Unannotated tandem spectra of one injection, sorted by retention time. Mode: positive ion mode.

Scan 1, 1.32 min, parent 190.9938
{"mass_to_charge": [84.965, 87.042, 88.051, 98.977, 99.119, 105.047, 105.963, 105.978, 116.964, 125.988, 126.950, 130.090, 131.093, 139.006, 139.982, 143.995, 148.975, 149.021, 149.960, 150.971, 151.940, 153.828, 154.989, 155.145, 161.066, 161.209, 166.982, 167.978, 168.063, 168.132, 168.979, 170.201, 173.116, 188.121], "intensity": [96, 177, 141, 111, 115, 85, 109, 94, 120, 103, 158, 235, 115, 98, 94, 117, 51, 60, 107, 94, 92, 92, 77, 100, 162, 32, 113, 1000, 122, 23, 96, 58, 92, 105]}

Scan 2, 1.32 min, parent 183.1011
{"mass_to_charge": [81.956, 96.089, 97.969, 98.008, 98.971, 99.986, 100.046, 101.946, 102.944, 105.032, 106.039, 113.058, 113.963, 116.979, 125.057, 131.980, 137.097, 139.991, 140.965, 141.960, 142.960, 143.997, 145.990, 151.066, 152.053, 159.970, 163.941, 165.058, 165.102, 178.013, 179.025, 180.018, 183.104], "intensity": [114, 212, 839, 78, 88, 254, 249, 207, 285, 357, 124, 321, 280, 290, 155, 425, 228, 316, 218, 798, 202, 497, 187, 301, 399, 1000, 326, 212, 301, 451, 311, 471, 259]}

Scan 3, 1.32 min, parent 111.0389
{"mass_to_charge": [87.002, 88.024, 94.969, 97.030, 99.017, 106.911], "intensity": [500, 584, 377, 446, 1000, 177]}

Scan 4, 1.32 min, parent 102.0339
{"mass_to_charge": [79.017, 84.872, 84.963, 88.024, 88.865, 89.020, 90.921, 91.025, 97.029], "intensity": [489, 23, 92, 1000, 85, 79, 40, 96, 357]}

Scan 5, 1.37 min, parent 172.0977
{"mass_to_charge": [84.906, 84.962, 88.951, 95.086, 98.014, 109.104, 110.010, 111.069, 113.943, 114.092, 125.984, 132.009, 132.040, 137.092, 150.013, 150.049, 152.991, 153.057, 154.984, 155.105, 160.077, 160.997, 167.108], "intensity": [276, 569, 268, 406, 81, 528, 480, 488, 228, 521, 285, 406, 268, 439, 463, 317, 577, 350, 317, 1000, 504, 390, 480]}

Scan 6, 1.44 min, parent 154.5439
{"mass_to_charge": [91.052, 93.067, 95.099, 97.990, 105.033, 109.102, 109.980, 110.024, 125.990, 130.977, 145.013, 146.991], "intensity": [587, 522, 163, 250, 1000, 620, 337, 620, 696, 489, 598, 185]}

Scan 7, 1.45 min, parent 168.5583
{"mass_to_charge": [110.005, 116.964, 122.049, 126.972, 128.027, 132.001, 133.019, 133.987, 139.985, 140.051, 140.989, 141.055, 144.961, 145.062, 146.031, 146.953, 148.994, 149.967, 151.032, 151.074, 155.063, 159.068, 165.048, 167.026], "intensity": [125, 488, 273, 613, 443, 886, 568, 375, 511, 579, 920, 466, 375, 1000, 432, 432, 534, 773, 477, 409, 579, 750, 432, 454]}

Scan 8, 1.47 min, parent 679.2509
{"mass_to_charge": [223.131, 252.189, 337.106, 338.107, 365.004, 365.137, 366.138, 367.988, 368.137, 393.390, 408.127, 421.188, 430.967, 441.097, 458.928, 470.056, 485.102, 504.511, 509.148, 509.310, 526.886, 557.953, 558.648, 570.211, 576.796, 576.968, 582.982, 596.442, 612.544, 629.927, 637.349, 643.058, 643.991, 655.526, 662.027, 677.121], "intensity": [65, 65, 855, 125, 102, 1000, 68, 54, 86, 106, 73, 111, 77, 100, 72, 57, 106, 117, 88, 63, 88, 97, 63, 70, 61, 77, 66, 61, 88, 100, 79, 56, 93, 106, 59, 72]}

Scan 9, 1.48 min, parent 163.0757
{"mass_to_charge": [100.995, 105.035, 109.029, 110.949, 121.979, 134.939, 137.056, 138.044, 138.987, 139.983, 140.058, 143.994, 145.026, 146.036, 152.143, 158.990, 163.078], "intensity": [231, 753, 187, 319, 275, 209, 456, 374, 159, 302, 247, 264, 363, 291, 77, 121, 1000]}

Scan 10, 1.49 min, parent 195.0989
{"mass_to_charge": [82.024, 88.951, 89.060, 95.002, 104.016, 105.035, 106.035, 127.937, 130.003, 130.966, 133.086, 134.939, 136.080, 141.055, 142.965, 148.982, 152.055, 155.986, 159.977, 167.980, 169.031, 169.080, 170.108, 170.971, 171.030, 172.097, 172.951, 172.980, 179.089, 186.928, 195.098], "intensity": [496, 470, 461, 43, 359, 265, 205, 282, 359, 573, 479, 291, 410, 470, 556, 487, 256, 479, 367, 461, 282, 530, 256, 333, 273, 325, 393, 496, 470, 342, 1000]}

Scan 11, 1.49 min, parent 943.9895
{"mass_to_charge": [172.100, 389.044, 398.100, 416.054, 420.947, 425.987, 451.509, 454.467, 473.939, 477.981, 493.197, 505.896, 544.913, 548.926, 549.080, 583.236, 590.180, 625.120, 637.323, 646.774, 650.405, 704.850, 705.996, 719.339, 726.256, 733.044, 769.333, 776.258, 782.030, 799.017, 799.951, 817.938, 852.817, 866.691, 920.731, 943.983], "intensity": [311, 311, 269, 302, 252, 588, 361, 571, 344, 496, 311, 403, 235, 487, 269, 336, 546, 252, 319, 277, 344, 378, 420, 454, 302, 336, 336, 311, 353, 386, 462, 437, 437, 412, 353, 1000]}

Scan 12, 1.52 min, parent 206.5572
{"mass_to_charge": [77.039, 95.084, 105.033, 107.037, 111.077, 125.986, 145.103, 147.042, 149.023, 154.977, 156.996, 159.969, 160.966, 161.004, 166.005, 171.037, 178.999, 182.995, 187.971, 189.093, 192.968, 195.047, 196.001, 197.006, 197.231, 198.019, 204.054], "intensity": [362, 329, 805, 523, 342, 376, 497, 295, 342, 376, 349, 161, 228, 242, 228, 282, 235, 282, 289, 221, 315, 1000, 269, 242, 302, 362, 349]}

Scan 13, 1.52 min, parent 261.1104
{"mass_to_charge": [113.979, 121.069, 125.033, 133.065, 136.918, 157.160, 160.921, 165.053, 180.951, 203.005, 203.036, 203.061, 211.997, 220.942, 221.995, 225.167, 227.185, 230.083, 230.980, 232.072, 232.102, 236.026, 237.032, 237.951, 240.004, 243.082, 245.886, 246.822, 250.135, 257.793, 261.114], "intensity": [62, 94, 60, 23, 86, 88, 83, 58, 47, 83, 94, 68, 84, 55, 65, 99, 88, 91, 16, 65, 76, 83, 80, 73, 65, 60, 55, 37, 110, 37, 1000]}

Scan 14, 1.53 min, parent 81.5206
{"mass_to_charge": [79.018], "intensity": [1000]}

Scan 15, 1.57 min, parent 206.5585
{"mass_to_charge": [96.093, 101.061, 105.036, 106.039, 106.056, 122.100, 122.124, 125.988, 141.001, 143.996, 150.986, 160.997, 164.992, 166.076, 168.063, 171.024, 178.932, 185.085, 189.050, 195.047, 197.013, 202.065, 204.060, 204.918, 205.052], "intensity": [779, 705, 1000, 432, 884, 442, 53, 558, 474, 600, 347, 589, 453, 642, 463, 126, 537, 610, 463, 653, 337, 137, 621, 95, 610]}

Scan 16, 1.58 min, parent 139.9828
{"mass_to_charge": [82.026, 82.038, 83.083, 92.047, 95.083, 97.064, 98.000, 98.956, 98.985, 102.010, 107.018, 115.974, 116.969, 120.980, 121.972, 123.079, 128.023, 139.983], "intensity": [151, 141, 175, 172, 130, 130, 125, 243, 107, 149, 136, 149, 298, 154, 232, 162, 149, 1000]}

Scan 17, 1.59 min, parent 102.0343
{"mass_to_charge": [79.018, 79.085, 79.101, 82.022, 84.958, 88.024, 90.904, 91.025, 97.029, 99.023, 100.032], "intensity": [445, 34, 30, 73, 160, 1000, 27, 71, 278, 55, 52]}

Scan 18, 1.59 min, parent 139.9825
{"mass_to_charge": [82.028, 84.958, 98.953, 115.966, 116.966, 121.972, 123.081, 126.039, 128.045, 139.983], "intensity": [264, 264, 264, 91, 335, 538, 208, 365, 335, 1000]}

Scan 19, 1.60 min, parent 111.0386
{"mass_to_charge": [78.000, 79.021, 84.040, 88.021, 97.027, 99.015], "intensity": [450, 433, 175, 817, 1000, 525]}

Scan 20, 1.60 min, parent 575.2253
{"mass_to_charge": [227.161, 233.081, 241.078, 251.079, 258.985, 261.108, 261.159, 262.114, 263.067, 265.103, 265.158, 291.032, 298.964, 299.002, 299.095, 301.144, 306.098, 322.887, 337.105, 338.108, 348.112, 365.136, 365.187, 366.148, 367.116, 367.142, 377.126, 377.975, 395.083, 435.096, 441.059, 479.034, 497.046, 526.101, 530.172, 565.611], "intensity": [90, 119, 109, 98, 88, 167, 160, 88, 100, 124, 117, 121, 100, 95, 95, 109, 102, 109, 626, 295, 124, 1000, 136, 267, 90, 93, 93, 145, 171, 136, 88, 131, 114, 145, 98, 109]}

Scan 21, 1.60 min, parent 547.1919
{"mass_to_charge": [149.055, 205.081, 215.094, 233.077, 233.844, 249.073, 249.202, 253.052, 255.087, 261.027, 280.806, 285.070, 307.160, 333.210, 337.104, 338.105, 338.157, 339.072, 365.130, 370.989, 372.250, 389.091, 407.056, 434.077, 435.088, 435.150, 444.972, 445.178, 452.955, 473.065, 485.027, 506.187, 509.211, 511.363, 513.271, 525.203], "intensity": [108, 108, 87, 250, 99, 64, 64, 99, 71, 57, 119, 90, 120, 41, 1000, 326, 67, 90, 71, 87, 60, 108, 57, 83, 140, 46, 44, 39, 62, 67, 85, 37, 48, 44, 60, 57]}

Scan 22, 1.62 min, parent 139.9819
{"mass_to_charge": [79.025, 80.949, 82.028, 84.956, 95.092, 97.990, 98.954, 105.004, 116.966, 116.994, 120.037, 121.969, 122.969, 126.956, 127.053, 129.021, 139.982], "intensity": [343, 100, 174, 209, 137, 115, 159, 168, 271, 181, 203, 150, 143, 159, 153, 165, 1000]}

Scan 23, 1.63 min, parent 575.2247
{"mass_to_charge": [131.089, 145.055, 160.979, 203.056, 230.823, 233.082, 256.982, 260.093, 261.109, 262.115, 263.116, 274.132, 279.072, 320.060, 337.103, 339.112, 339.848, 349.218, 351.178, 355.064, 365.136, 366.133, 384.111, 386.054, 389.052, 391.078, 423.169, 428.066, 438.890, 444.104, 445.752, 495.535, 515.981, 537.204, 540.351, 568.020], "intensity": [145, 103, 147, 105, 121, 97, 203, 113, 379, 142, 192, 111, 140, 100, 403, 100, 129, 137, 179, 126, 1000, 305, 142, 118, 137, 124, 118, 182, 150, 124, 111, 137, 108, 100, 100, 118]}

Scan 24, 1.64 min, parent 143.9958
{"mass_to_charge": [83.083, 83.977, 84.960, 85.084, 97.099, 97.965, 102.968, 103.041, 125.095, 125.988, 126.021, 126.053, 127.003, 127.115, 130.032, 132.024, 132.044, 133.980, 136.029, 141.043, 143.996], "intensity": [320, 204, 875, 298, 147, 164, 133, 222, 355, 1000, 160, 89, 111, 191, 276, 244, 244, 204, 280, 227, 329]}

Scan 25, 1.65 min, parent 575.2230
{"mass_to_charge": [149.062, 164.079, 247.116, 261.108, 271.092, 273.021, 276.243, 281.099, 294.949, 317.174, 318.071, 318.951, 337.106, 338.123, 365.139, 366.134, 367.146, 373.090, 398.044, 402.017, 402.125, 407.071, 413.867, 414.951, 444.121, 447.033, 473.116, 475.212, 476.799, 495.460, 499.086, 513.187, 532.486, 536.287, 537.204, 558.986], "intensity": [177, 220, 306, 555, 211, 306, 211, 206, 211, 220, 177, 263, 1000, 201, 957, 445, 201, 187, 201, 220, 273, 182, 196, 239, 230, 177, 196, 182, 254, 182, 191, 302, 201, 302, 230, 191]}

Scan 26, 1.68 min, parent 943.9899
{"mass_to_charge": [125.033, 179.227, 337.116, 465.562, 471.393, 477.864, 486.460, 525.946, 547.190, 549.210, 557.906, 564.037, 574.949, 576.977, 586.852, 608.260, 641.516, 658.732, 661.388, 685.018, 685.429, 690.179, 706.630, 708.973, 718.476, 731.177, 777.688, 790.565, 801.762, 805.905, 865.802, 923.780, 933.413, 939.607, 940.979, 943.985], "intensity": [505, 324, 324, 362, 428, 333, 419, 229, 267, 314, 371, 400, 533, 124, 238, 467, 695, 343, 457, 381, 219, 333, 114, 486, 343, 362, 428, 505, 486, 229, 371, 476, 67, 362, 305, 1000]}

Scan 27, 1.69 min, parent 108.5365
{"mass_to_charge": [80.057, 87.002, 88.022, 96.007, 97.030, 97.994, 98.014], "intensity": [1000, 855, 884, 797, 884, 913, 638]}

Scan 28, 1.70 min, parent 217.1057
{"mass_to_charge": [77.035, 105.033, 105.073, 106.052, 111.972, 137.095, 143.996, 149.991, 151.989, 156.023, 158.094, 158.927, 160.989, 161.990, 173.108, 175.971, 176.934, 179.003, 182.138, 183.108, 186.049, 193.947, 194.036, 194.942, 195.051, 197.011, 197.049, 200.078, 201.182, 204.056, 205.936, 207.085, 215.022, 217.104], "intensity": [161, 458, 333, 201, 193, 233, 265, 277, 281, 169, 241, 213, 474, 241, 193, 133, 233, 197, 92, 141, 56, 137, 36, 177, 249, 181, 177, 129, 185, 289, 161, 233, 153, 1000]}

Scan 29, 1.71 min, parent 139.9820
{"mass_to_charge": [82.024, 84.963, 97.066, 97.079, 97.103, 98.957, 98.983, 109.978, 116.973, 121.971, 121.994, 126.959, 129.030, 138.042, 139.983], "intensity": [278, 227, 273, 222, 222, 273, 237, 247, 303, 550, 288, 263, 364, 151, 1000]}

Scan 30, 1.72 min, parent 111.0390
{"mass_to_charge": [75.062, 79.017, 88.020, 96.013, 97.032, 97.989, 99.011, 100.026, 100.064, 101.023, 109.116], "intensity": [431, 605, 587, 495, 1000, 303, 560, 532, 239, 147, 83]}

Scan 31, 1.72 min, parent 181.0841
{"mass_to_charge": [95.978, 98.957, 105.035, 113.968, 123.047, 124.036, 124.087, 125.162, 125.966, 126.965, 139.981, 140.956, 141.957, 148.807, 148.899, 149.103, 154.868, 155.106, 157.976, 159.073, 159.966, 159.992, 162.005, 167.064, 181.087], "intensity": [409, 346, 205, 315, 370, 173, 63, 110, 496, 386, 260, 173, 914, 268, 157, 94, 63, 386, 433, 677, 465, 370, 394, 402, 1000]}

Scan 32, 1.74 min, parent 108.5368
{"mass_to_charge": [79.021, 79.105, 87.006, 96.007, 97.990, 98.010, 98.044, 99.941, 105.016, 106.035], "intensity": [1000, 153, 694, 577, 588, 624, 165, 424, 753, 871]}

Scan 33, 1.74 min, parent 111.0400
{"mass_to_charge": [79.021, 83.059, 88.023, 88.053, 91.007, 97.029], "intensity": [424, 384, 1000, 128, 488, 432]}

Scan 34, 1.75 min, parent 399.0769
{"mass_to_charge": [77.067, 105.034, 154.067, 169.046, 171.064, 174.012, 180.006, 197.013, 209.072, 228.996, 237.069, 258.090, 261.085, 288.092, 294.137, 294.853, 295.199, 299.067, 308.671, 333.065, 334.071, 337.101, 337.905, 338.121, 342.206, 348.112, 351.123, 353.164, 354.259, 358.078, 360.166, 375.028, 376.273, 378.204, 380.242, 399.073], "intensity": [400, 1000, 381, 476, 524, 438, 533, 571, 448, 438, 628, 533, 533, 533, 381, 428, 362, 381, 791, 590, 476, 371, 562, 381, 476, 647, 371, 457, 381, 543, 486, 724, 505, 400, 505, 524]}

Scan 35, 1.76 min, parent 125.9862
{"mass_to_charge": [84.960, 88.022, 99.027, 105.896, 106.959, 108.066, 120.982], "intensity": [1000, 392, 716, 451, 510, 520, 588]}

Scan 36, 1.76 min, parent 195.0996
{"mass_to_charge": [89.061, 117.084, 121.026, 129.976, 133.081, 136.071, 151.042, 152.967, 153.060, 154.999, 163.034, 166.977, 170.973, 179.116, 183.084, 195.096], "intensity": [1000, 345, 398, 584, 389, 150, 425, 416, 80, 354, 398, 354, 442, 540, 566, 867]}

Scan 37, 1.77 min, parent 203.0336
{"mass_to_charge": [84.958, 96.966, 98.989, 114.094, 116.000, 116.964, 117.938, 125.097, 141.046, 143.995, 144.104, 144.987, 151.987, 158.034, 159.068, 159.180, 162.004, 169.083, 179.003, 179.968, 188.124, 192.052, 196.943, 201.142], "intensity": [353, 496, 460, 345, 223, 266, 331, 324, 252, 1000, 403, 295, 324, 396, 446, 273, 331, 273, 317, 309, 403, 65, 245, 338]}

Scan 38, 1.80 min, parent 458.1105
{"mass_to_charge": [97.101, 99.129, 105.035, 114.090, 149.062, 163.047, 164.089, 179.002, 180.003, 219.959, 223.027, 249.146, 265.016, 267.055, 271.086, 283.029, 291.141, 295.195, 302.039, 314.934, 317.132, 335.097, 338.110, 345.177, 346.956, 351.086, 362.192, 383.033, 399.077, 400.081, 401.257, 402.113, 417.085, 418.996, 436.981, 455.179], "intensity": [239, 308, 321, 258, 396, 245, 352, 289, 245, 377, 251, 220, 214, 251, 258, 226, 371, 245, 384, 271, 245, 384, 396, 264, 264, 333, 264, 340, 1000, 447, 365, 233, 271, 233, 239, 233]}

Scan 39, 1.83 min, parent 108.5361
{"mass_to_charge": [89.505, 90.000, 91.756, 92.050, 93.478, 97.029, 97.515, 98.511, 100.335, 106.538], "intensity": [241, 333, 31, 395, 197, 753, 426, 1000, 161, 401]}

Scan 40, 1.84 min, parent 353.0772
{"mass_to_charge": [84.044, 95.086, 105.032, 109.102, 117.000, 118.087, 159.992, 161.092, 167.903, 191.070, 199.069, 265.070, 266.039, 268.031, 274.844, 280.173, 291.150, 292.047, 292.108, 293.070, 294.072, 295.058, 295.208, 310.083, 311.092, 313.204, 324.912, 325.665, 329.183, 331.217, 333.188, 337.116, 337.178, 351.225, 351.369, 353.078], "intensity": [697, 776, 724, 553, 790, 658, 460, 803, 553, 829, 526, 645, 776, 658, 553, 421, 697, 671, 487, 460, 631, 724, 684, 803, 605, 408, 842, 1000, 553, 434, 697, 579, 447, 645, 829, 500]}

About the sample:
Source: Homo sapiens
Mass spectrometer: maXis (Bruker Daltonics maXis series)
Preparation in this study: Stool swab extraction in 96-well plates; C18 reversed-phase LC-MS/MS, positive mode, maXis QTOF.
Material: human stool
Project: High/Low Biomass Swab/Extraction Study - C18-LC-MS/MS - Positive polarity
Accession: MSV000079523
